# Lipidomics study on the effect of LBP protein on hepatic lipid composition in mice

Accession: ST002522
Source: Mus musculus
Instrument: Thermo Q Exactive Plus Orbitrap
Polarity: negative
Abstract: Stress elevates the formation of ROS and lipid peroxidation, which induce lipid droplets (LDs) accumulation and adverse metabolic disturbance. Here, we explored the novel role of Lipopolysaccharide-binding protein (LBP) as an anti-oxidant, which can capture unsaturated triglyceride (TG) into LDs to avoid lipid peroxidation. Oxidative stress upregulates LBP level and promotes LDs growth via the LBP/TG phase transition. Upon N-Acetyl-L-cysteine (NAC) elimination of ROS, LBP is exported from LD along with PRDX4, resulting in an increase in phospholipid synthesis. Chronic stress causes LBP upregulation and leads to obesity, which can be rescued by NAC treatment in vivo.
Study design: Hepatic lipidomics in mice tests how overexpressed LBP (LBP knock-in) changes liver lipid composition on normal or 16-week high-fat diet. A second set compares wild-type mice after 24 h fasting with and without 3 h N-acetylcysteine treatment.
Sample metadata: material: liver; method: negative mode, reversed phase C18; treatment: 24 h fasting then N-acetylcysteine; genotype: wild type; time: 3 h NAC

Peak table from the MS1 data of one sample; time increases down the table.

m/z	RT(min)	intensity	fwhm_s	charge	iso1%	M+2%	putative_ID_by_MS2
812.5411	9.38	1.3e6	17	1	46	-
764.5240	9.41	3.4e7	8	1	48	16	PE 38:5, C43H76NO8P [M-H]-
816.5770	9.41	1.2e7	5	1	52	-	PC 35:2, C43H82NO8P [M+HCOO]-
887.5656	9.41	5.2e6	5	1	53	16
854.5925	9.45	1.2e7	8	1	52	16	PC 38:4, C46H84NO8P [M+HCOO]-
952.5929	9.45	2.8e6	7	1	55	17
946.5802	9.45	2.4e6	12	1	54	-	C50H86NNaO12P-
819.5735	9.45	1.6e6	5	1	25	-
878.5917	9.47	3.9e8	8	1	55	16	C48H84NO8P [M+HCOO]-
1712.1850	9.47	1.1e7	5	1	104	58
219.6480	9.47	4.4e6	8	2	16	-
219.8987	9.47	2.4e6	8	-	-	-
219.6549	9.47	1.9e6	8	2	17	-
219.9056	9.47	1.1e6	8	-	-	-
904.6080	9.49	3.9e6	7	1	70	15
722.5135	9.52	6.8e7	6	1	46	11	C41H74NO7P [M-H]-
1556.1067	9.52	1.6e6	7	1	100	61
752.5236	9.54	1.1e7	7	1	41	13	PE 37:4, C42H76NO8P [M-H]-
922.5822	9.54	1.0e7	6	1	54	17
837.5491	9.54	4.8e6	7	1	44	12	PI 34:0, C43H83O13P [M-H]-
788.5812	9.54	2.4e6	7	1	43	-
886.6083	9.54	1.6e6	6	1	47	-
1582.1227	9.54	1.1e6	7	1	77	54
748.5289	9.57	5.8e7	10	1	49	12	C43H75NO7P-
836.5818	9.57	2.8e6	7	1	48	-
767.5427	9.57	1.9e6	8	1	27	6
846.5482	9.61	1.8e6	8	1	50	-
439.3793	9.61	1.3e6	7	1	36	-	C27H51O4-
1612.1503	9.61	1.1e6	5	1	118	59
778.5607	9.63	1.5e8	7	1	46	12
775.5977	9.63	6.0e7	7	1	47	12	SM 36:1;O2, C41H83N2O6P [M+HCOO]-
1512.1204	9.63	2.1e6	5	1	91	-
1509.1632	9.63	1.7e6	5	1	100	40
718.5401	9.63	1.6e6	7	1	39	-
715.5746	9.63	1.4e6	7	1	30	-
774.5453	9.65	1.6e7	7	1	51	12	C45H78NO7P [M-H]-
934.6485	9.65	2.3e6	7	1	56	15	C49H92NO15-
863.5651	9.65	1.7e6	11	1	47	-	PI 36:1, C45H85O13P [M-H]-
866.5919	9.65	1.2e6	7	1	55	13	PC 39:5, C47H84NO8P [M+HCOO]-
818.5710	9.68	2.2e6	7	1	47	-	C47H82NO8P [M-H]-
1538.1357	9.68	1.6e6	8	1	95	43
804.5762	9.72	2.5e8	8	1	47	13
698.5135	9.72	1.9e7	7	1	44	11	C39H74NO7P [M-H]-
1564.1528	9.72	5.1e6	7	1	95	48
751.5479	9.72	3.6e6	7	1	22	-
872.5639	9.72	3.2e6	7	1	49	16
201.1440	9.72	2.9e6	8	2	12	-
744.5556	9.72	2.0e6	8	1	62	-
201.3948	9.72	1.4e6	8	-	-	-
201.1500	9.72	1.3e6	8	-	-	-
760.5291	9.74	9.3e6	5	1	47	13	C44H76NO7P [M-H]-
728.5241	9.74	3.1e6	5	1	50	-	PE 35:2, C40H76NO8P [M-H]-
788.5889	9.74	1.3e6	5	1	41	-
1550.1157	9.76	2.9e6	8	1	86	48
1614.1689	9.76	1.9e6	5	1	99	57
854.5920	9.79	1.7e8	7	1	54	15	PC 38:4, C46H84NO8P [M+HCOO]-
213.6480	9.79	2.0e6	7	-	-	-
1664.1857	9.79	1.8e6	5	1	84	54
928.5918	9.79	1.4e6	7	1	73	-
213.8988	9.79	1.1e6	8	-	-	-
1600.1317	9.81	7.2e6	7	1	105	58
790.5394	9.83	6.3e8	7	1	51	14	C45H78NO8P [M-H]-
880.6075	9.83	2.2e7	6	1	57	15
1582.0852	9.83	1.5e7	5	1	103	54
1626.1499	9.83	1.6e6	5	1	72	-
301.2221	9.83	9.7e5	9	-	-	-
816.5549	9.85	8.1e6	6	1	51	17	PE 42:7, C47H80NO8P [M-H]-
724.5291	9.85	6.5e6	8	1	48	13	C41H76NO7P [M-H]-
775.5504	9.85	4.6e6	8	1	47	17	PG 36:1, C42H81O10P [M-H]-
858.5267	9.85	2.5e6	13	1	45	15	C46H78NNaO10P-
1328.0499	9.85	2.5e6	5	1	81	35
582.5108	9.87	9.3e7	5	1	37	8	C35H68NO5-
899.5839	9.87	1.8e6	15	-	-	-
536.5048	9.87	1.7e6	5	1	56	-
599.5014	9.87	1.3e6	7	1	30	-
572.4818	9.89	1.9e6	7	1	49	35
650.4980	9.89	1.2e6	7	-	-	-
862.5975	9.94	3.1e6	7	1	51	18	C48H84NO7P [M+HCOO]-
748.5289	9.96	1.8e7	5	1	51	14	C43H76NO7P [M-H]-
838.5970	9.96	2.4e6	5	1	54	-
690.5086	9.96	2.1e6	7	1	41	-	PE 32:0, C37H74NO8P [M-H]-
1576.1321	9.96	1.7e6	7	1	78	44
830.5920	9.99	2.3e8	7	1	50	15	PC 36:2, C44H84NO8P [M+HCOO]-
1616.1843	9.99	4.8e6	7	1	91	47
898.5807	9.99	3.1e6	16	-	-	-	C46H86NNaO12P-
207.6479	9.99	2.6e6	7	2	14	-
207.8987	9.99	1.3e6	7	-	-	-
207.6543	9.99	1.1e6	8	2	15	-
770.5700	10.01	1.8e6	7	1	45	-
778.5375	10.01	1.3e6	5	1	42	-
608.5268	10.03	8.1e6	7	1	35	10	C37H70NO5-
892.6077	10.05	9.0e6	7	1	54	18	PC 41:6, C49H86NO8P [M+HCOO]-
774.5449	10.05	4.0e6	7	-	-	-	C45H77NO7P-
772.5948	10.05	1.4e6	7	1	57	-
716.5241	10.07	1.8e7	7	1	43	11
777.6131	10.07	1.6e6	7	1	42	13	C42H86N2O8P-
789.5506	10.07	1.3e6	26	-	-	-
736.5304	10.10	2.4e6	6	1	41	-
1552.1312	10.10	1.6e6	7	1	93	43
834.5281	10.12	4.3e6	11	1	48	-
